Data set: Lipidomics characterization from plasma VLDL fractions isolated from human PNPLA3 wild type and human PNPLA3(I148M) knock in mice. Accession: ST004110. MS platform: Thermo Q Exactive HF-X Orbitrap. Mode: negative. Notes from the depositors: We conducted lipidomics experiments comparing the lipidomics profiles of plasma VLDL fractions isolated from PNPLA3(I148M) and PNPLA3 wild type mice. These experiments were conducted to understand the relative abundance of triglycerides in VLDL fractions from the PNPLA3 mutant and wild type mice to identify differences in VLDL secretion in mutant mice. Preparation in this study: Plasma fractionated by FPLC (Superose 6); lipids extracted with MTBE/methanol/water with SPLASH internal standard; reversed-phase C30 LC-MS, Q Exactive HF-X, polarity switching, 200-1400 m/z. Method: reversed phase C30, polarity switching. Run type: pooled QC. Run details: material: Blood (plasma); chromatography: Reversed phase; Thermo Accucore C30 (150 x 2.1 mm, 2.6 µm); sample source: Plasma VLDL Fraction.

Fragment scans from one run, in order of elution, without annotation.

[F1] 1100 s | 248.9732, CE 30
{"peaks": {"248.9731": 100, "112.9846": 5, "154.9729": 1}}

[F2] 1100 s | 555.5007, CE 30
{"peaks": {"555.4971": 100, "93.0166": 49, "91.0210": 17, "463.4521": 16, "535.4904": 10, "539.4766": 8, "206.2653": 5, "456.6946": 5, "407.0366": 4, "331.2986": 4}}

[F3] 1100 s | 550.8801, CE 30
{"peaks": {"59.0127": 100, "213.1246": 77, "521.5317": 44, "213.1120": 35, "214.1169": 20, "479.4815": 20, "170.9690": 18, "280.7621": 17, "213.1080": 17, "207.7747": 16}}

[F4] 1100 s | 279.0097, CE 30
{"peaks": {"128.0092": 100, "232.9243": 9, "215.1146": 3, "243.1098": 3, "165.1850": 3}}

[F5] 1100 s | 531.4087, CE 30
{"peaks": {"422.1524": 100, "287.8911": 95, "431.0203": 84, "258.7332": 77, "170.1376": 77, "301.3705": 77, "225.1387": 76, "74.8777": 75, "130.9727": 74, "60.0014": 71}}

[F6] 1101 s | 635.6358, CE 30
{"peaks": {"59.0127": 100, "635.6346": 98, "605.6253": 52, "61.9872": 44, "591.6068": 32, "91.0211": 29, "146.1271": 28, "320.0843": 28, "377.3336": 28, "134.0643": 27}}

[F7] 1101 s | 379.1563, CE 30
{"peaks": {"311.1688": 100, "174.9556": 48, "122.1417": 5, "180.0481": 4, "86.9289": 4, "62.9758": 4}}

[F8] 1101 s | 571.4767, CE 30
{"peaks": {"91.0209": 100, "369.2673": 99, "365.9284": 85, "147.9305": 74}}

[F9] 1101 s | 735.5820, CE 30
{"peaks": {"541.7373": 100, "291.8530": 100, "143.1076": 95, "386.8884": 94, "407.4760": 89, "575.4388": 88, "64.8924": 87, "326.7745": 86, "617.7343": 85, "121.0962": 85}}

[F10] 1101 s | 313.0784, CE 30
{"peaks": {"91.0210": 100, "59.0129": 9, "74.9896": 6, "296.9350": 5, "67.9319": 5, "177.2276": 5}}

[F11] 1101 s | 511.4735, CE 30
{"peaks": {"511.4721": 100, "91.0209": 26, "495.4234": 22, "75.0076": 15, "85.0285": 10, "481.4912": 9, "59.0127": 9, "162.1770": 9, "72.9920": 9, "93.0001": 8}}

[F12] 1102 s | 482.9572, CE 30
{"peaks": {"211.0262": 100, "211.0130": 80, "59.0128": 78, "91.0209": 35, "467.3917": 34, "174.8657": 18, "85.0282": 18, "75.0074": 18, "210.0089": 16, "72.9919": 16}}

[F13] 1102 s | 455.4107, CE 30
{"peaks": {"455.4105": 100, "439.3619": 11, "91.0210": 10, "59.0127": 9, "243.2364": 6, "232.2517": 6, "236.1227": 5}}

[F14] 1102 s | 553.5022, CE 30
{"peaks": {"91.0210": 100, "210.8440": 86, "537.4698": 77, "210.8564": 20, "93.0001": 18, "59.0126": 15, "162.1777": 10, "99.0011": 9, "461.4725": 9, "61.9761": 9}}

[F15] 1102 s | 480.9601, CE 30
{"peaks": {"59.0127": 100, "451.4515": 33, "210.8460": 19, "409.3114": 12, "210.8278": 11, "442.7163": 5, "104.9051": 5, "379.4314": 5, "471.2365": 5, "210.7917": 4}}

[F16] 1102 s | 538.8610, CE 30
{"peaks": {"59.0127": 100, "212.1689": 76, "508.5180": 49, "91.0210": 21, "212.1571": 19, "492.9097": 10, "74.1050": 10, "365.3300": 10, "211.2300": 10, "75.0079": 10}}

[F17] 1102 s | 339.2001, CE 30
{"peaks": {"339.1999": 100, "212.7615": 14, "212.7518": 4, "128.0092": 2, "308.6641": 2, "109.0432": 2, "239.7582": 2, "266.8277": 2, "112.9843": 2}}

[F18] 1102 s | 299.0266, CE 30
{"peaks": {"299.0268": 100, "282.9954": 76, "210.8125": 58, "210.8004": 14, "283.0123": 10, "98.9341": 5, "101.0583": 5, "192.0080": 5, "87.8749": 5, "53.9100": 5}}

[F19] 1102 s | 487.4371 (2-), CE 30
{"peaks": {"210.7987": 100, "214.5917": 62, "302.6008": 55, "210.7793": 39, "214.6022": 34, "210.8181": 25, "643.2543": 25, "665.8944": 24, "784.6717": 23, "107.7268": 23}}

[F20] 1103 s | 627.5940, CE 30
{"peaks": {"91.0211": 100, "586.6801": 55, "308.9240": 55, "108.0163": 51, "356.0074": 51, "153.0616": 51, "82.0167": 50, "234.7483": 50}}

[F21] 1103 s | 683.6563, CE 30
{"peaks": {"91.0211": 100, "106.8453": 60, "552.3531": 53, "123.1292": 53, "650.9285": 51, "118.0013": 48, "155.8339": 48, "472.7442": 47, "208.1788": 46, "102.9665": 46}}

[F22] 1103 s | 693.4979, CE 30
{"peaks": {"150.9879": 100, "91.0209": 46, "225.0070": 31, "466.1448": 20, "513.2228": 17, "304.0822": 15, "95.8665": 15, "387.1654": 15, "395.1035": 14, "95.0230": 14}}

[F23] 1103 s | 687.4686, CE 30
{"peaks": {"112.9846": 100, "68.9947": 35, "287.7320": 31, "115.9197": 29, "596.2097": 26, "100.9325": 26, "210.1340": 24, "186.2149": 24, "508.1719": 22, "262.8864": 22}}

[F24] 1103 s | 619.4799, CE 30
{"peaks": {"211.1334": 100, "211.1465": 90, "150.9881": 70, "551.5413": 57, "59.0127": 19, "361.3142": 19, "464.6551": 19, "200.1943": 17, "303.3372": 17}}

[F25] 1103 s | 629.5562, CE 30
{"peaks": {"210.2517": 100, "210.2644": 36, "531.4256": 8, "196.1953": 8, "244.2462": 8, "525.6957": 8, "106.9764": 7}}

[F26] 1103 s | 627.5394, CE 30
{"peaks": {"210.3779": 100, "210.3649": 36, "302.5950": 32, "480.6670": 11, "73.7085": 9, "61.6570": 9, "302.6121": 9, "62.3214": 9, "302.3532": 9, "62.2095": 9}}

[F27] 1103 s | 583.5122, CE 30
{"peaks": {"93.0167": 100, "91.0210": 43, "491.4829": 26, "567.5148": 21, "563.5245": 21, "458.6910": 17, "60.0112": 13, "223.2128": 12}}

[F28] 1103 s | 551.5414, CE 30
{"peaks": {"59.0128": 100, "551.5417": 91, "521.5306": 53, "507.5171": 26, "483.4390": 8, "87.0439": 6, "68.9836": 6, "91.0209": 5, "153.9916": 5, "213.1431": 5}}

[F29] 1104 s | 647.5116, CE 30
{"peaks": {"150.9881": 100, "158.9744": 17, "185.9604": 16, "313.7800": 15, "432.9916": 14, "302.0647": 13, "313.7576": 13}}

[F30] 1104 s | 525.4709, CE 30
{"peaks": {"91.0210": 100, "509.4398": 95, "93.0002": 15, "277.7545": 9, "59.0127": 9, "74.9896": 8, "72.9919": 8, "192.9522": 8, "74.9541": 8, "158.1207": 8}}

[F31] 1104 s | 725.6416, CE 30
{"peaks": {"210.8162": 100, "210.8034": 42, "280.8978": 14, "202.8300": 13, "169.0109": 12, "508.7258": 12, "52.0634": 12, "215.0374": 11, "550.8892": 11, "236.9297": 10}}

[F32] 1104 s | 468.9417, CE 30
{"peaks": {"59.0127": 100, "453.3752": 96, "327.1769": 49, "424.4236": 48, "59.9307": 43, "399.9673": 42, "53.0357": 37, "244.0992": 36, "237.0294": 35, "62.0471": 34}}

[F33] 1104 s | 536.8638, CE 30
{"peaks": {"59.0127": 100, "507.5159": 50, "91.0210": 15, "468.4505": 15, "141.1551": 12, "465.0872": 11, "108.1448": 10, "54.9386": 10}}

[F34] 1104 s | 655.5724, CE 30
{"peaks": {"91.0209": 100, "432.0535": 54, "368.9310": 53, "331.7838": 49, "269.9003": 46, "95.1211": 46, "299.1422": 44, "181.0665": 44, "622.5098": 44, "126.9664": 43}}

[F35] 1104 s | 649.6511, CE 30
{"peaks": {"59.0127": 100, "649.6526": 34, "91.0208": 23, "133.8422": 18, "128.0090": 18, "619.6395": 18, "150.9889": 17, "581.5524": 17, "237.7896": 16, "432.2932": 16}}

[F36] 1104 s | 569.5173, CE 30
{"peaks": {"569.5127": 100, "91.0210": 58, "93.0166": 43, "477.4686": 28, "369.9637": 17, "80.8705": 16, "191.1574": 15, "376.7210": 15}}

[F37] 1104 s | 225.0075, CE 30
{"peaks": {"225.0073": 100, "208.9760": 16, "211.1787": 12, "211.1660": 9, "176.1386": 2, "110.0824": 2, "222.0875": 2, "124.0146": 2, "75.9532": 2}}

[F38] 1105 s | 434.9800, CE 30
{"peaks": {"416.9790": 100, "341.0486": 98, "277.3314": 89, "369.9621": 86}}

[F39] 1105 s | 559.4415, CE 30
{"peaks": {"210.8259": 100, "210.8129": 71, "322.1783": 14, "150.9879": 13}}

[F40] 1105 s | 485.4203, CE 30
{"peaks": {"485.4200": 100, "93.0167": 45, "210.8059": 38, "91.0210": 20, "210.8250": 19, "393.3743": 17, "293.2133": 11, "178.1132": 9, "55.9106": 8, "108.0012": 8}}

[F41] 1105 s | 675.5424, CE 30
{"peaks": {"210.7543": 100, "150.9880": 46, "115.9195": 14, "128.0092": 13, "647.1891": 13, "335.9594": 13, "61.9769": 12, "221.1259": 12, "55.9811": 11, "112.0585": 11}}

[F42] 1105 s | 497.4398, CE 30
{"peaks": {"481.4080": 100, "91.0210": 75, "59.0127": 17, "72.9921": 15, "93.0002": 11, "163.8716": 9, "293.9247": 9, "255.9950": 9, "349.2083": 8, "112.1244": 8}}

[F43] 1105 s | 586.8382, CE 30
{"peaks": {"203.1844": 100, "390.6617": 93, "76.9230": 88, "378.0823": 84, "75.1024": 79}}

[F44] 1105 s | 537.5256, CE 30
{"peaks": {"59.0127": 100, "537.5251": 73, "507.5147": 56, "491.5193": 7, "91.0209": 6, "482.4387": 6, "529.0925": 5, "458.4883": 5, "335.9860": 5, "69.0524": 5}}

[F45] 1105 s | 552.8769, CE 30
{"peaks": {"210.9411": 100, "59.0128": 72, "522.5350": 40, "91.0210": 24, "537.4697": 23, "508.5177": 14, "441.8769": 9, "426.8868": 9, "320.2251": 9, "334.6710": 8}}

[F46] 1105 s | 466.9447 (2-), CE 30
{"peaks": {"423.4206": 100, "437.4351": 61, "302.5946": 51, "87.0441": 22, "756.1561": 13, "723.4445": 12, "79.6873": 12, "98.8829": 12, "492.6978": 12, "520.0001": 12}}

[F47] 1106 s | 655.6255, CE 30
{"peaks": {"91.0211": 100, "454.7874": 48, "160.7955": 47, "407.0367": 43, "650.8027": 43, "335.3134": 43, "330.3664": 42, "255.3046": 40, "82.9529": 36, "306.8761": 35}}

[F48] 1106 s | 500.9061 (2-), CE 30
{"peaks": {"210.7107": 100, "210.7310": 95, "214.5970": 81, "214.5863": 66, "302.5945": 50, "93.0168": 46, "235.0071": 34, "327.0280": 34, "316.1751": 33, "389.6981": 32}}

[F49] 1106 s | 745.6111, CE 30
{"peaks": {"699.6035": 100, "699.7082": 73, "112.9844": 44, "418.1178": 36, "60.0853": 36}}

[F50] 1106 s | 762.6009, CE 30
{"peaks": {"61.9873": 100, "112.9845": 6, "477.3427": 3, "128.0093": 3, "425.8123": 3, "462.9939": 3, "221.1419": 3, "169.8478": 3, "342.2169": 3, "507.6989": 3}}

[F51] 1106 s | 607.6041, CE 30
{"peaks": {"59.0128": 100, "607.6059": 81, "577.5926": 30, "91.0210": 26, "162.0257": 16, "436.0394": 15, "61.9872": 14, "380.9391": 13, "499.0965": 13, "121.8503": 12}}

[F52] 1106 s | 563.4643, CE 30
{"peaks": {"495.4783": 100, "154.1790": 35, "348.8606": 26, "167.1079": 24, "51.9675": 24}}

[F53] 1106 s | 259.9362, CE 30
{"peaks": {"259.9360": 100, "191.9454": 5, "77.1069": 5, "162.9827": 5, "245.2986": 5, "126.9043": 4, "126.1221": 4, "51.0488": 4}}

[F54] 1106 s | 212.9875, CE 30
{"peaks": {"128.0092": 100, "168.9887": 21, "118.9231": 17, "112.9845": 6, "61.9872": 6, "166.9929": 5, "152.9857": 4, "169.1222": 4, "93.0337": 3, "120.9234": 3}}

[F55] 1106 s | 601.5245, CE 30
{"peaks": {"268.2657": 100, "370.4488": 95, "187.9790": 87, "213.1208": 87, "73.1003": 85, "111.8512": 85, "91.0205": 84, "55.9021": 78}}

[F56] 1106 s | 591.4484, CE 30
{"peaks": {"212.7899": 100, "212.8028": 91, "523.5085": 83, "559.9039": 35, "254.1205": 35, "412.4720": 31, "215.8673": 28, "195.1875": 27, "99.9733": 26}}

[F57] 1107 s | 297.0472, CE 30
{"peaks": {"297.0477": 100, "281.0158": 32, "212.7798": 25, "149.0087": 20, "92.9264": 14, "264.9844": 14, "167.0738": 13, "127.0623": 12, "204.1245": 12, "183.0118": 12}}

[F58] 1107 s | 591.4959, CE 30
{"peaks": {"523.5110": 100, "91.0208": 78, "75.0090": 75, "242.8999": 68, "562.8247": 66, "87.9780": 61, "162.0205": 61, "94.9824": 60, "331.9659": 59, "77.9740": 56}}

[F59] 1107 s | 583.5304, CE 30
{"peaks": {"583.5297": 100, "93.0166": 56, "91.0209": 17, "491.4828": 14, "563.5222": 10, "567.5114": 7, "401.1728": 5, "336.3133": 5, "345.1288": 5, "325.7016": 5}}

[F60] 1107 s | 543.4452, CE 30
{"peaks": {"210.5145": 100, "302.5974": 62, "214.6015": 61, "214.5902": 48, "210.5342": 33, "210.4954": 27, "248.0048": 22, "316.7744": 21, "88.6016": 21, "72.7601": 21}}

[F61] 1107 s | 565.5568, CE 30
{"peaks": {"59.0127": 100, "565.5564": 72, "535.5456": 48, "91.0210": 5, "336.8174": 5, "302.9052": 5, "480.1388": 5, "377.1652": 5, "279.8679": 4, "536.4904": 4}}

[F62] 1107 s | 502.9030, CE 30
{"peaks": {"208.0362": 100, "427.1692": 95, "51.9830": 86, "153.8854": 80}}

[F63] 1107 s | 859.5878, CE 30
{"peaks": {"115.9197": 100, "158.9747": 80, "100.9326": 59, "61.9874": 7, "818.5756": 6, "667.8120": 6, "265.1969": 6, "712.9162": 6, "346.3565": 6, "64.8911": 6}}

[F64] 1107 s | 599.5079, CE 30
{"peaks": {"349.7784": 100, "557.4827": 92, "304.7607": 90, "554.2693": 87, "91.0212": 82, "206.1114": 81, "329.2618": 81, "203.2118": 76, "267.0258": 73}}

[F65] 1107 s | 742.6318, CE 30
{"peaks": {"61.9873": 100, "466.7112": 8, "128.0090": 8, "469.3052": 8, "296.6740": 7, "174.0288": 7, "137.0200": 6}}

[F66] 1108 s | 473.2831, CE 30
{"peaks": {"473.2827": 100, "464.3335": 4, "382.1564": 3, "83.1032": 3, "459.9010": 3}}

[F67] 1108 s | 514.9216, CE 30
{"peaks": {"311.1691": 100, "409.0954": 71, "444.9247": 70, "156.8504": 66, "174.9556": 64, "297.0989": 63, "500.3729": 59, "202.7815": 58, "63.0216": 53}}

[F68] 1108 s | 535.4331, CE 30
{"peaks": {"467.4468": 100, "498.8143": 35, "505.4050": 35, "367.3360": 34, "80.1076": 33, "221.8354": 33}}

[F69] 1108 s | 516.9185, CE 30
{"peaks": {"142.0704": 100, "135.9176": 94, "50.9402": 90, "68.0102": 89, "192.0313": 86, "195.1169": 86, "200.1152": 85, "70.0178": 83}}

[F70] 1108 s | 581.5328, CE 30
{"peaks": {"91.0209": 100, "565.5023": 87, "581.5411": 21, "59.0127": 16, "531.7051": 13, "519.6224": 12, "130.0017": 12, "452.4976": 12, "286.0555": 11, "166.1657": 11}}

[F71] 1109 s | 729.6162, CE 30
{"peaks": {"529.9794": 100, "381.0779": 91, "479.5594": 88, "376.3417": 80, "720.8828": 77, "214.0289": 75, "357.8028": 73, "92.0388": 72}}

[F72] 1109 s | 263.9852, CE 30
{"peaks": {"128.0092": 100, "210.8974": 22, "61.9873": 5, "210.8873": 3, "195.9971": 2}}

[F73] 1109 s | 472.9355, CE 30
{"peaks": {"93.0164": 100, "71.0394": 95, "283.0485": 89, "260.8711": 89}}

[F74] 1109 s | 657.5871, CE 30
{"peaks": {"210.2630": 100, "112.9844": 25, "461.9890": 20, "448.4267": 18, "468.5279": 18, "174.1865": 17, "84.9149": 17, "61.9538": 16, "55.9095": 15}}

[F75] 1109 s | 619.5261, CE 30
{"peaks": {"210.2549": 100, "150.9881": 92, "551.5410": 43, "59.0127": 40, "226.2878": 25, "159.8738": 25, "210.2357": 24, "234.2673": 24, "142.8685": 23, "515.5884": 22}}

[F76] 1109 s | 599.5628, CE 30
{"peaks": {"91.0209": 100, "538.0383": 85, "557.3965": 77, "311.0993": 77, "77.0458": 76, "455.1216": 75, "124.1185": 72, "419.9050": 70, "101.0933": 70, "289.8193": 65}}

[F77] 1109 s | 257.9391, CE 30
{"peaks": {"257.9390": 100, "128.0092": 23, "171.9558": 3, "145.9409": 2, "204.7780": 1, "141.8403": 1, "75.0355": 1}}

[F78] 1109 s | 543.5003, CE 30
{"peaks": {"210.9982": 100, "458.6828": 11, "501.8365": 9, "61.9745": 9}}

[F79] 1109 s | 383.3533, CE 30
{"peaks": {"383.3529": 100, "59.0127": 46, "356.7679": 14, "325.1834": 14, "341.6500": 14, "137.0217": 12, "84.0934": 12, "343.9549": 12, "65.8894": 10}}

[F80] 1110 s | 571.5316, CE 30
{"peaks": {"211.0063": 100, "211.0188": 19, "417.7248": 13, "469.4087": 13, "510.5807": 11, "91.0211": 11, "473.3397": 10, "521.5296": 10, "55.9557": 9, "159.2004": 9}}

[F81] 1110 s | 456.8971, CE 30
{"peaks": {"91.0211": 100, "93.0165": 96, "211.1128": 91, "365.3413": 83, "81.8957": 75, "238.0512": 73, "132.0396": 69, "168.0899": 68, "105.9135": 65}}

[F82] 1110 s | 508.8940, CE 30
{"peaks": {"59.0127": 100, "212.8388": 40, "479.4831": 36, "212.8259": 20, "91.0210": 11, "174.9561": 9, "374.8970": 8, "53.9748": 8, "172.1538": 8}}

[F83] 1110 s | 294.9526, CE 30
{"peaks": {"158.9769": 100, "100.9324": 46, "130.9825": 45, "230.9857": 35, "115.9198": 34, "128.0095": 30, "212.8324": 25, "212.8164": 23, "104.0096": 19, "262.0029": 19}}

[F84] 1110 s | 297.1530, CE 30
{"peaks": {"297.1530": 100, "210.8332": 8, "281.0162": 2, "232.9241": 1, "160.9751": 1, "53.0049": 1, "278.0320": 1, "174.1347": 1, "132.8819": 1, "197.0556": 1}}

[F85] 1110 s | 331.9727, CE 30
{"peaks": {"128.0092": 100, "217.9791": 32, "112.9848": 13, "195.9842": 12, "106.9854": 8, "94.0983": 8, "64.0045": 7, "151.9587": 7}}

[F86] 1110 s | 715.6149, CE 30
{"peaks": {"100.9326": 100, "228.1892": 93, "268.2487": 90, "294.3174": 86, "302.3667": 82, "52.0811": 76, "87.0498": 71, "75.0009": 65}}

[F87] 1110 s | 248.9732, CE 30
{"peaks": {"248.9731": 100, "112.9846": 6, "154.9732": 1}}

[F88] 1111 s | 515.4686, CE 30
{"peaks": {"210.2601": 100, "311.1688": 25, "470.9194": 14, "162.1253": 13, "394.6577": 13, "384.0972": 13, "61.0031": 11, "192.1205": 11}}

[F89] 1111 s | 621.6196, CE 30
{"peaks": {"59.0127": 100, "621.6234": 49, "591.6099": 24, "91.0210": 16, "607.2142": 11, "82.0666": 11, "175.1407": 11, "418.7368": 10, "86.9705": 10, "97.9072": 10}}

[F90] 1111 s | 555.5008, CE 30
{"peaks": {"555.4973": 100, "93.0166": 59, "463.4508": 20, "91.0209": 18, "535.4898": 11, "445.4438": 5, "125.9194": 4, "381.1900": 4, "394.2191": 4, "112.9414": 4}}

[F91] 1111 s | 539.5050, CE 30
{"peaks": {"539.5032": 100, "91.0210": 51, "523.4543": 27, "59.0127": 18, "72.9922": 11, "271.0431": 11, "231.9795": 11, "55.0600": 10, "76.0994": 10, "102.9957": 9}}

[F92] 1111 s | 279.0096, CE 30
{"peaks": {"128.0092": 100, "232.9244": 9, "215.1148": 5, "243.1098": 5, "236.9160": 3, "238.8433": 3, "57.9428": 3, "263.7416": 3, "235.1112": 2, "162.1567": 2}}

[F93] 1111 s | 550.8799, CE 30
{"peaks": {"59.0127": 100, "521.5317": 63, "160.8065": 22, "392.4312": 21, "199.8182": 20, "308.9069": 20, "332.8129": 20, "437.2098": 19, "431.2112": 19, "188.8121": 19}}

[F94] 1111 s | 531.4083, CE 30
{"peaks": {"351.0077": 100, "239.7999": 94, "109.0516": 81, "195.1903": 77, "291.7550": 77, "282.1328": 76, "458.6687": 74, "293.9010": 65}}

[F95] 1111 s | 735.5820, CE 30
{"peaks": {"700.4648": 100, "238.2023": 94, "268.9517": 85, "164.0466": 80, "482.9424": 78, "91.9342": 76, "122.1141": 75, "391.7155": 75, "288.8581": 74, "252.9346": 72}}

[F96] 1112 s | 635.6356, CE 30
{"peaks": {"635.6353": 100, "59.0127": 96, "213.1208": 76, "213.1083": 43, "61.9873": 35, "605.6263": 33, "591.6078": 28, "420.9691": 27, "438.9547": 25, "91.0209": 25}}

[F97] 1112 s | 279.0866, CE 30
{"peaks": {"128.0092": 100, "232.9244": 6, "243.1101": 4, "215.1151": 3, "227.0693": 2, "107.9769": 2}}

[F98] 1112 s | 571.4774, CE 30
{"peaks": {"551.8393": 100, "275.0385": 100, "459.3010": 97, "294.8529": 96, "110.8526": 94, "388.3018": 91, "473.2996": 90, "336.8047": 89, "209.9626": 84}}

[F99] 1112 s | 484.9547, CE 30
{"peaks": {"210.8345": 100, "91.0210": 13, "93.0166": 12, "177.1823": 9, "441.7749": 8, "465.4135": 8, "180.0511": 8, "57.9923": 8, "201.1454": 8, "92.0944": 7}}

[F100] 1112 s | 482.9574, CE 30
{"peaks": {"59.0128": 100, "467.3930": 46, "91.0209": 46, "381.3184": 31, "402.8453": 28, "72.9921": 27, "66.0908": 25, "188.2088": 25, "418.0397": 24, "215.1762": 23}}
